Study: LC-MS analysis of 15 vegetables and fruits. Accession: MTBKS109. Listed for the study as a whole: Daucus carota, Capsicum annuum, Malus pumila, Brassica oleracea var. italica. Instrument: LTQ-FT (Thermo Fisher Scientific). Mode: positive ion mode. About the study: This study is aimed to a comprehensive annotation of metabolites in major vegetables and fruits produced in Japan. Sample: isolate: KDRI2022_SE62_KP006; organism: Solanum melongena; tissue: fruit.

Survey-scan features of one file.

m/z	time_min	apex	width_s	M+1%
957.518	85.40	1.5e4	154	-
324.207	85.45	2.6e4	620	-
423.274	85.51	6.7e4	31	24
405.264	85.51	1.6e4	23	-
853.454	85.56	1.7e4	23	-
869.424	85.56	1.1e4	23	-
513.305	85.64	3.9e4	24	27
848.502	85.64	2.3e4	27	50
548.343	85.64	1.8e4	16	-
531.317	85.64	1.7e4	20	-
651.408	85.64	1.5e4	35	-
550.312	85.64	1.1e4	21	-
325.237	85.71	6.0e4	24	-
372.274	85.71	2.1e4	57	-
323.239	85.78	1.4e4	84	-
975.531	85.85	2.1e4	97	-
686.432	85.91	4.5e4	23	30
337.273	85.91	3.5e4	30	20
669.401	85.91	2.5e4	30	-
1071.618	85.91	2.1e4	11	-
587.389	85.91	1.6e4	18	-
555.292	85.94	1.2e5	26	30
517.336	85.94	1.0e5	23	29
539.319	85.94	9.5e4	26	26
1055.650	85.94	3.8e4	23	62
263.237	85.94	2.4e4	26	-
1050.692	85.94	2.1e4	15	-
548.377	85.94	2.0e4	18	-
691.386	85.94	1.6e4	34	-
962.234	85.94	1.3e4	31	-
514.373	85.98	4.2e4	30	33
707.359	85.98	1.6e4	23	-
500.357	86.03	1.2e5	30	30
483.331	86.03	5.4e4	30	29
521.286	86.03	4.9e4	30	-
505.313	86.03	3.4e4	30	-
666.600	86.09	1.2e4	148	-
369.263	86.15	4.0e4	23	-
465.321	86.15	1.5e4	41	-
351.253	86.21	1.2e4	26	-
